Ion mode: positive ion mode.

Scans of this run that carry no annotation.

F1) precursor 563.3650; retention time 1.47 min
- 70.0682/428
- 91.0564/354
- 94.0715/342
- 105.0741/360
- 108.0853/305
- 117.0740/332
- 119.0891/639
- 122.0657/233
- 128.0665/230
- 131.0909/393
- 133.1081/290
- 136.1176/491
- 143.0891/459
- 145.1037/447
- 146.1006/365
- 147.1199/306
- 155.0893/308
- 157.1088/393
- 159.1196/441
- 160.0814/356
- 162.0961/299
- 169.1052/340
- 171.1198/351
- 174.0987/255
- 182.1211/1000
- 183.1250/292
- 188.1118/398
- 200.1135/262
- 209.1390/294
- 210.0951/258
- 212.1184/391
- 214.1272/276
- 224.1174/234
- 225.1708/286
- 253.1681/440
- 272.1317/235

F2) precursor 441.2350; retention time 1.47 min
- 91.0580/82
- 93.0741/43
- 97.0367/40
- 105.0739/48
- 117.0733/59
- 121.0350/49
- 125.0407/48
- 130.0693/100
- 131.0929/55
- 133.0654/113
- 147.0828/44
- 157.0782/54
- 163.0419/46
- 164.0515/42
- 167.0865/48
- 179.0912/42
- 185.0655/49
- 190.0672/42
- 193.0915/68
- 196.0811/100
- 198.0163/52
- 231.2348/44
- 247.1447/52
- 259.1010/50
- 261.1151/44
- 262.1262/56
- 263.1237/65
- 268.0690/49
- 273.1532/42
- 275.0977/226
- 275.1368/161
- 311.1566/42
- 329.1806/136
- 329.2201/97
- 423.2267/132
- 441.2378/1000

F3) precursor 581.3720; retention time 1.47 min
- 91.0556/290
- 93.0754/342
- 105.0756/228
- 117.0755/249
- 119.0909/720
- 120.0877/294
- 124.1064/213
- 129.0748/370
- 133.1043/365
- 134.1018/291
- 135.0497/198
- 142.0907/216
- 143.0903/367
- 147.0860/235
- 155.0973/274
- 157.1091/344
- 159.1245/242
- 161.1218/193
- 162.1011/447
- 164.1141/231
- 167.0914/233
- 169.1084/251
- 181.1063/249
- 182.1203/1000
- 183.1215/213
- 188.1166/193
- 193.1020/706
- 195.1153/367
- 207.1220/205
- 226.1289/245
- 234.1292/193
- 236.1234/219
- 258.1582/234
- 269.1516/365
- 270.1631/208
- 304.1697/208

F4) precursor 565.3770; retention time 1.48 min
- 70.0688/297
- 93.0717/272
- 105.0725/410
- 108.0827/326
- 119.0880/329
- 122.0631/386
- 131.0901/528
- 136.1178/628
- 142.0843/381
- 143.0880/268
- 145.1049/391
- 147.1212/309
- 155.0880/303
- 157.1046/428
- 159.1226/298
- 160.0787/414
- 162.1000/460
- 164.1098/671
- 169.1063/422
- 174.0976/292
- 179.0909/273
- 182.1239/1000
- 183.1275/467
- 186.1039/433
- 195.1222/266
- 197.1413/329
- 209.1362/583
- 212.1210/267
- 225.1697/346
- 233.1367/298
- 234.1236/370
- 235.1556/388
- 253.1683/499
- 287.1763/260
- 434.2917/292
- 451.3111/263

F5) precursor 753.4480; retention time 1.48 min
- 70.0690/390
- 84.0485/339
- 86.1004/187
- 91.0580/72
- 101.0754/60
- 102.0596/424
- 115.0910/1000
- 119.0532/57
- 124.1175/61
- 136.0808/854
- 169.1411/139
- 181.1027/109
- 198.1303/216
- 202.0959/84
- 203.0959/69
- 203.1112/97
- 226.1257/838
- 227.1257/84
- 231.1054/126
- 246.1317/103
- 247.1179/150
- 249.1666/361
- 264.1430/87
- 268.2682/228
- 274.1276/61
- 361.1890/61
- 389.1958/91
- 398.2998/73
- 412.2356/135
- 465.2483/57
- 523.2667/81
- 620.3318/116
- 621.3255/69
- 657.4345/66
- 675.4478/85
- 676.4471/89

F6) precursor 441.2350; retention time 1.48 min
- 91.0618/44
- 98.0059/62
- 103.0586/55
- 105.0752/225
- 107.0541/116
- 115.0630/55
- 130.0675/60
- 131.0525/60
- 133.0693/216
- 135.0170/47
- 135.0851/54
- 143.0933/49
- 145.0696/77
- 146.0623/44
- 158.0637/67
- 162.0899/40
- 163.0907/65
- 165.0594/57
- 179.0806/75
- 193.0926/50
- 195.0577/49
- 199.1303/46
- 212.1339/43
- 217.1198/82
- 226.1105/42
- 234.1031/42
- 273.1211/41
- 275.1401/60
- 276.0930/51
- 286.8004/67
- 329.1776/61
- 330.1890/47
- 423.2283/126
- 424.2422/41
- 425.2361/70
- 441.2363/1000

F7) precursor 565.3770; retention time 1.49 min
- 70.0696/637
- 91.0586/215
- 94.0700/348
- 96.0857/240
- 105.0739/289
- 107.0899/255
- 119.0898/467
- 121.0717/186
- 122.0671/320
- 131.0906/351
- 136.1180/447
- 143.0921/514
- 145.1065/419
- 155.0894/196
- 157.1073/342
- 160.0820/245
- 164.1129/278
- 171.1258/197
- 181.1076/358
- 182.1238/1000
- 183.1250/333
- 186.0982/198
- 188.1127/278
- 206.1203/209
- 211.1543/355
- 212.1123/216
- 223.1550/299
- 225.1339/182
- 225.1661/227
- 235.1608/184
- 240.1449/243
- 252.1859/201
- 253.1654/479
- 260.1426/212
- 286.1516/207
- 451.3101/392

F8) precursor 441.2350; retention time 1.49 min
- 79.0550/65
- 91.0576/87
- 105.0752/450
- 107.0532/51
- 115.0572/58
- 122.0399/46
- 129.0719/44
- 130.0698/58
- 132.0894/50
- 133.0695/226
- 134.1198/56
- 135.0927/44
- 141.0775/50
- 145.0754/73
- 149.1130/48
- 155.0897/62
- 157.0699/48
- 157.0821/51
- 163.0681/65
- 173.1000/52
- 177.0962/57
- 179.0850/61
- 181.0266/48
- 193.0329/67
- 193.0915/72
- 206.0909/44
- 241.0934/46
- 242.1400/41
- 248.1414/44
- 275.1028/65
- 275.1338/98
- 276.0980/41
- 313.1865/72
- 329.1803/60
- 423.2256/201
- 441.2365/1000

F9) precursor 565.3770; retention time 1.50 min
- 70.0702/654
- 79.0581/327
- 91.0621/244
- 93.0763/461
- 105.0749/331
- 107.0471/330
- 107.0913/252
- 108.0833/431
- 119.0903/516
- 122.0658/276
- 129.0718/260
- 131.0753/266
- 136.1188/491
- 141.0723/313
- 142.0824/352
- 157.1085/675
- 160.1182/281
- 161.0858/329
- 164.1134/366
- 169.1063/566
- 172.0868/275
- 182.1241/1000
- 183.1257/488
- 193.1097/238
- 209.1407/327
- 211.1531/604
- 212.1207/319
- 225.1708/681
- 234.1216/419
- 238.1366/238
- 253.1653/408
- 260.1414/259
- 288.1747/244
- 298.1292/365
- 451.3148/459
- 461.3123/356

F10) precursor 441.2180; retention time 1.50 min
- 77.0361/152
- 91.0582/177
- 103.0587/174
- 104.0568/126
- 105.0732/1000
- 106.0789/123
- 107.0516/131
- 115.0594/90
- 117.0760/102
- 133.0690/466
- 135.0134/92
- 135.0869/160
- 136.0684/225
- 136.0836/121
- 141.0757/93
- 142.0254/229
- 143.0889/89
- 145.0691/121
- 145.1086/92
- 153.1558/106
- 154.0670/93
- 158.0732/92
- 168.0775/90
- 173.0986/254
- 177.0957/89
- 188.0747/131
- 193.0400/155
- 211.0475/134
- 221.0253/106
- 222.1046/123
- 233.0822/111
- 233.1190/89
- 275.1002/165
- 277.1124/139
- 329.1898/183
- 423.2329/88

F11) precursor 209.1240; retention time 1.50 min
- 77.0428/123
- 91.0600/41
- 95.0528/122
- 107.0539/1000
- 108.0568/44
- 115.0579/46
- 135.0851/201

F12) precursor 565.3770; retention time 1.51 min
- 70.0691/387
- 81.0719/217
- 96.0846/267
- 105.0715/419
- 119.0924/259
- 121.0718/208
- 136.0799/190
- 136.1187/586
- 137.1227/285
- 142.0844/208
- 145.1078/281
- 147.1228/291
- 148.0843/187
- 155.0881/422
- 157.1063/323
- 161.0865/232
- 164.1133/226
- 169.1046/472
- 174.0981/182
- 182.1233/1000
- 183.1255/360
- 185.1009/189
- 188.1123/230
- 198.1381/285
- 206.1128/210
- 209.1458/185
- 220.1339/194
- 225.1753/287
- 226.1287/191
- 228.1467/253
- 234.1241/184
- 235.1604/367
- 242.1669/173
- 253.1661/451
- 297.1326/196
- 383.0621/406

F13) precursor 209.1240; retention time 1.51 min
- 77.0417/123
- 95.0529/94
- 107.0537/1000
- 108.0563/87
- 135.0852/164

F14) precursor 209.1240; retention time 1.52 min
- 77.0423/113
- 91.0589/40
- 95.0540/81
- 107.0536/1000
- 108.0579/54
- 115.0591/42
- 135.0855/140

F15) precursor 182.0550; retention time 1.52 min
- 55.0301/45
- 80.0315/114
- 80.9782/78
- 91.0593/59
- 92.0293/78
- 94.0591/46
- 107.0399/511
- 107.9660/77
- 109.0526/262
- 115.0527/110
- 122.9934/102
- 128.0668/199
- 134.0499/1000
- 135.0464/55
- 140.0291/112
- 141.0695/57
- 142.0184/55
- 150.0059/411
- 150.0159/140
- 152.0684/59
- 153.0800/187
- 155.0924/49
- 165.0301/203
- 165.0768/123
- 166.0692/50
- 167.0294/87
- 167.0934/47
- 182.0521/50

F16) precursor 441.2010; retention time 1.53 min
- 70.0688/84
- 79.0580/84
- 81.0738/57
- 103.0596/92
- 105.0744/1000
- 106.0768/88
- 107.0537/264
- 115.0611/188
- 116.0757/60
- 117.0734/144
- 123.1159/248
- 129.0725/52
- 130.0654/143
- 131.0513/95
- 133.0693/472
- 135.0850/154
- 136.0584/63
- 143.0848/60
- 144.0623/52
- 145.0706/86
- 155.0871/69
- 158.0639/76
- 159.0973/60
- 185.0989/69
- 185.1258/65
- 193.0350/82
- 213.0995/94
- 223.0392/122
- 247.1341/52
- 275.1313/113
- 291.0898/101
- 305.0905/91
- 329.1858/83
- 331.1995/71
- 423.2258/70
- 441.2014/264

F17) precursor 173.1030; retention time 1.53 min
- 73.0121/103
- 77.0423/274
- 78.0550/59
- 78.9881/61
- 89.0413/330
- 91.0475/142
- 91.0594/488
- 102.0345/120
- 103.0620/147
- 105.0741/142
- 115.0587/1000
- 116.0567/101
- 116.0681/124
- 116.0798/101
- 117.0700/205
- 117.0787/83
- 118.0470/122
- 127.0593/267
- 128.0551/227
- 128.0669/527
- 129.0765/138
- 129.1197/116
- 130.0690/171
- 131.0927/252
- 140.9505/107
- 142.0875/63
- 144.0599/180
- 144.0937/90
- 145.0693/424
- 150.0571/153
- 152.0727/72
- 153.0753/81
- 154.0779/57
- 157.0699/107
- 157.0814/57
- 158.0710/182

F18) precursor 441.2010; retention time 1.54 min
- 70.0693/137
- 78.9853/79
- 91.0581/94
- 92.0577/104
- 95.0900/153
- 96.0454/67
- 103.0604/89
- 105.0286/77
- 105.0732/1000
- 106.0771/110
- 107.0574/184
- 115.0590/131
- 116.0738/392
- 116.0894/70
- 121.0018/158
- 128.0596/93
- 131.0571/75
- 131.0906/65
- 132.0811/119
- 133.0725/451
- 135.0876/302
- 136.0878/125
- 140.1128/544
- 146.0633/73
- 183.1239/65
- 185.1368/195
- 193.0361/84
- 208.9918/76
- 211.0465/271
- 221.0327/87
- 259.1385/82
- 261.1629/66
- 268.0616/73
- 292.1019/77
- 379.2452/65
- 441.2012/125

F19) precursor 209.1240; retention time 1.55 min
- 77.0430/141
- 95.0537/80
- 107.0537/1000
- 108.0566/64
- 135.0859/128

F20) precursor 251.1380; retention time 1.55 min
- 51.0275/46
- 79.0612/90
- 80.0304/117
- 89.0382/48
- 91.0596/125
- 93.0741/175
- 95.0508/138
- 105.0371/88
- 105.0757/91
- 107.0368/154
- 107.0527/1000
- 107.0902/59
- 109.0565/56
- 115.0602/119
- 117.0599/753
- 123.0982/63
- 134.0519/742
- 135.0470/57
- 135.0583/164
- 135.0862/271
- 142.0733/69
- 150.0028/146
- 152.0687/54
- 155.0932/148
- 165.0316/287
- 165.0708/90
- 168.0909/70
- 178.0889/66
- 179.0926/83
- 180.0872/53
- 182.0580/572
- 183.0573/63
- 192.1043/99
- 205.0748/95
- 211.1093/180
- 233.1115/79

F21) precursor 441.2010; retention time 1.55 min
- 70.0709/398
- 79.0524/78
- 89.0876/61
- 91.0580/130
- 94.0647/71
- 95.0911/63
- 105.0736/1000
- 107.0531/122
- 115.0603/164
- 116.0739/310
- 117.0761/94
- 118.0680/58
- 121.0014/83
- 133.0731/157
- 135.0856/297
- 140.1114/303
- 141.1122/59
- 144.0901/69
- 145.0628/58
- 168.1047/84
- 173.0976/89
- 182.1168/137
- 184.1322/76
- 193.0433/176
- 194.1030/69
- 197.0332/62
- 203.1433/96
- 211.0478/231
- 213.9091/59
- 225.0453/83
- 231.0054/78
- 235.0509/69
- 252.0993/99
- 261.1694/96
- 295.0744/78
- 328.2229/115

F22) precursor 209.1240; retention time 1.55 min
- 77.0420/141
- 95.0536/108
- 107.0535/1000
- 108.0590/49
- 135.0855/167

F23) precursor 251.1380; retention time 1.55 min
- 57.0340/64
- 77.0380/75
- 79.0578/180
- 83.0488/67
- 93.0800/75
- 95.0545/74
- 105.0750/115
- 107.0377/187
- 107.0543/1000
- 107.0889/140
- 108.0435/102
- 108.0597/94
- 109.0533/135
- 115.0608/100
- 117.0611/350
- 121.0684/113
- 123.0894/78
- 128.0640/149
- 129.0724/171
- 134.0532/957
- 135.0821/273
- 136.0878/83
- 139.1270/130
- 144.0981/69
- 150.0080/74
- 153.0815/168
- 159.1116/100
- 165.0275/188
- 166.0788/72
- 179.0875/121
- 180.9954/138
- 181.1143/75
- 182.0560/334
- 183.0551/93
- 204.0855/102
- 248.0865/108

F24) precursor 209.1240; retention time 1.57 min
- 77.0435/156
- 79.0597/55
- 91.0595/87
- 95.0521/122
- 107.0540/1000
- 108.0567/97
- 115.0566/60
- 128.0659/66
- 135.0856/295
- 136.0863/50
- 165.0677/48
- 165.0811/74
- 178.0846/66
- 179.0883/57

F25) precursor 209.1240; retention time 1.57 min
- 77.0439/99
- 91.0570/75
- 95.0535/126
- 107.0539/1000
- 108.0543/138
- 135.0866/158
- 142.0850/74
- 153.0727/59
- 165.0772/83
- 167.0911/63

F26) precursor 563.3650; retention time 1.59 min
- 91.0594/543
- 94.0663/472
- 105.0757/898
- 108.0842/410
- 119.0919/926
- 120.0892/364
- 122.0649/587
- 126.0526/401
- 129.0728/521
- 131.0889/534
- 143.0902/926
- 145.1047/879
- 155.0897/358
- 157.1063/398
- 158.1099/451
- 159.1193/382
- 160.0807/423
- 169.1090/403
- 172.0836/407
- 175.1047/405
- 181.1081/813
- 182.1185/1000
- 186.0994/460
- 188.1164/540
- 193.1104/407
- 197.1411/444
- 209.1358/553
- 210.1035/348
- 212.1155/679
- 219.1138/423
- 223.1559/778
- 227.1298/423
- 234.1217/398
- 251.1461/494
- 252.1516/367
- 350.1705/374

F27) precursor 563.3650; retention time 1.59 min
- 103.0568/333
- 108.0855/463
- 117.0721/282
- 119.0888/439
- 122.0643/454
- 128.0693/301
- 131.0923/318
- 132.0843/321
- 133.1071/279
- 136.1187/515
- 141.0736/461
- 142.0759/384
- 143.0896/609
- 145.1059/793
- 155.0908/495
- 156.1076/325
- 160.0757/273
- 167.0899/306
- 169.1048/634
- 171.1205/264
- 174.0944/306
- 181.1017/388
- 182.1209/1000
- 183.1196/840
- 186.1032/270
- 193.1382/748
- 209.1418/697
- 212.1143/347
- 213.1286/260
- 223.1191/398
- 223.1618/262
- 234.1213/349
- 235.1534/267
- 251.1475/342
- 252.1550/301
- 258.1219/277

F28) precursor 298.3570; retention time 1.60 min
- 156.1806/35
- 158.1970/353
- 159.2036/27
- 184.2137/36
- 186.2285/393
- 187.2339/51
- 298.3556/1000

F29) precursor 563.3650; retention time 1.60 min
- 70.0691/307
- 91.0559/386
- 93.0734/340
- 105.0743/578
- 108.0835/500
- 117.0737/335
- 119.0910/713
- 122.0653/583
- 128.0660/312
- 131.0927/377
- 136.1168/831
- 143.0941/470
- 145.1069/562
- 155.0875/358
- 161.0856/311
- 164.1122/425
- 169.1144/468
- 175.1005/355
- 181.1060/595
- 182.1227/1000
- 190.0922/360
- 195.1220/366
- 198.1394/344
- 199.1036/355
- 208.1321/332
- 209.1397/547
- 212.1127/382
- 213.1223/478
- 214.1306/611
- 223.1518/451
- 224.1194/467
- 234.1223/532
- 238.1300/312
- 240.1527/421
- 251.1488/598
- 255.1628/316

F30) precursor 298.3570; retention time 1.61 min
- 156.1820/37
- 158.1962/333
- 159.1993/66
- 184.2089/25
- 186.2287/420
- 187.2331/48
- 298.3551/1000

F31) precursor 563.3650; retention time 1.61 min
- 91.0612/449
- 105.0723/807
- 117.0753/376
- 119.0909/762
- 122.0652/835
- 128.0693/515
- 129.0739/680
- 131.0890/372
- 136.1193/576
- 143.0905/626
- 144.1004/348
- 145.1061/1000
- 157.1087/388
- 159.1204/497
- 169.1068/398
- 172.0785/551
- 174.0972/525
- 181.1073/385
- 182.1212/960
- 183.1265/955
- 188.1154/511
- 193.1075/457
- 195.1224/543
- 200.1173/431
- 208.1259/508
- 209.1378/617
- 210.0997/366
- 214.1298/452
- 223.1536/621
- 226.1314/336
- 234.1204/707
- 251.1556/626
- 260.1403/595
- 264.1488/346
- 432.2816/358
- 449.2904/379

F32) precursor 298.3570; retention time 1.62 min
- 128.0681/25
- 158.1968/383
- 159.1943/37
- 184.2119/44
- 186.2283/328
- 187.2310/53
- 298.3558/1000

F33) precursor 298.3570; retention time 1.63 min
- 156.1803/33
- 158.1963/325
- 159.2010/34
- 184.2083/24
- 186.2270/380
- 187.2300/43
- 298.3560/1000

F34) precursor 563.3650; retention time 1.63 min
- 70.0645/306
- 91.0585/275
- 105.0744/322
- 117.0755/319
- 119.0884/272
- 128.0704/252
- 131.0911/621
- 136.1190/330
- 141.0736/319
- 142.0826/252
- 143.0895/252
- 144.0899/241
- 145.1089/672
- 155.0895/306
- 157.1048/507
- 159.1240/222
- 164.1134/294
- 180.1060/336
- 181.1091/243
- 182.1234/1000
- 183.1270/345
- 186.0927/236
- 188.1137/250
- 194.1148/230
- 199.0995/233
- 209.1005/257
- 209.1401/465
- 210.1469/327
- 211.1521/236
- 212.1086/284
- 223.1547/611
- 225.1261/249
- 251.1516/475
- 260.1387/412
- 286.1570/373
- 300.1937/259

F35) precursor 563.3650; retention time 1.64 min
- 91.0581/394
- 93.0742/336
- 105.0754/772
- 108.0865/367
- 117.0740/538
- 119.0914/557
- 122.0665/737
- 129.0805/318
- 130.0835/369
- 131.0857/758
- 133.1078/334
- 136.1159/731
- 142.0815/312
- 143.0905/533
- 145.1071/777
- 146.1069/352
- 157.1050/481
- 160.0740/693
- 160.1222/397
- 164.1124/611
- 174.0999/625
- 180.0941/376
- 181.1090/616
- 182.1059/538
- 182.1242/726
- 186.0989/322
- 188.1074/672
- 199.1038/533
- 209.1416/599
- 211.1121/330
- 211.1540/322
- 223.1551/1000
- 240.1490/357
- 251.1494/962
- 272.1366/353
- 413.2578/315

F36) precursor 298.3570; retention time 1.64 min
- 91.0587/45
- 108.0847/25
- 123.0976/23
- 130.0685/65
- 138.0919/21
- 146.1053/19
- 156.1795/34
- 158.1958/458
- 159.1971/49
- 186.2265/388
- 187.2331/19
- 298.3566/1000

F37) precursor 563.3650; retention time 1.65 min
- 70.0693/473
- 91.0598/448
- 93.0761/343
- 94.0698/341
- 105.0739/378
- 115.0604/327
- 117.0739/281
- 119.0917/484
- 122.0634/493
- 129.0738/455
- 131.0893/388
- 134.1014/437
- 136.1180/538
- 141.0727/347
- 142.0830/473
- 143.0900/436
- 145.0984/269
- 155.0904/354
- 157.1073/512
- 159.1249/302
- 160.0847/376
- 169.1063/518
- 171.1210/446
- 172.1247/319
- 174.0963/282
- 181.1081/729
- 182.1228/1000
- 183.1231/634
- 193.1051/475
- 195.1183/374
- 200.1157/343
- 209.1331/790
- 212.1129/510
- 214.1300/271
- 223.1564/462
- 286.1537/382

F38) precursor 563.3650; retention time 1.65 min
- 91.0605/271
- 105.0722/633
- 117.0752/221
- 119.0884/345
- 131.0900/350
- 132.0862/271
- 136.1161/292
- 143.0897/255
- 145.1057/599
- 147.0864/233
- 157.1081/391
- 158.1086/276
- 162.0979/235
- 164.1115/234
- 171.1247/223
- 174.0966/233
- 181.1101/249
- 182.1212/1000
- 185.1044/253
- 186.0985/542
- 195.1203/524
- 200.1084/408
- 207.1226/341
- 209.1400/534
- 211.1032/272
- 212.1156/362
- 214.1272/324
- 221.1403/251
- 223.1527/683
- 224.1581/254
- 251.1470/337
- 280.1817/317
- 286.1574/221
- 298.1496/320
- 383.2429/279
- 432.2642/300

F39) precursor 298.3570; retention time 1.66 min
- 79.0566/47
- 81.0728/32
- 85.0471/42
- 91.0582/32
- 94.0688/47
- 95.0890/48
- 105.0646/23
- 105.0753/34
- 107.0567/54
- 112.0762/33
- 117.0635/25
- 118.0691/45
- 121.0330/26
- 128.0655/34
- 132.0573/22
- 135.0560/27
- 135.1163/23
- 136.0813/34
- 141.0787/49
- 143.0864/44
- 144.0939/41
- 156.0819/27
- 156.1837/68
- 156.1949/22
- 158.1951/354
- 159.1997/105
- 167.0927/26
- 184.2087/41
- 186.2257/375
- 198.0966/25
- 235.0952/24
- 241.1156/25
- 244.1009/30
- 260.0999/27
- 269.1376/26
- 298.3559/1000

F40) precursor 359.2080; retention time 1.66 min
- 77.0416/58
- 79.0583/115
- 91.0597/50
- 97.0801/684
- 103.0587/583
- 104.0635/49
- 107.0537/194
- 109.0807/122
- 110.0873/48
- 131.0545/97
- 153.0717/70
- 211.1515/1000
- 212.1542/104
- 245.1360/218
- 246.1425/47
- 313.1967/43
- 359.2078/910
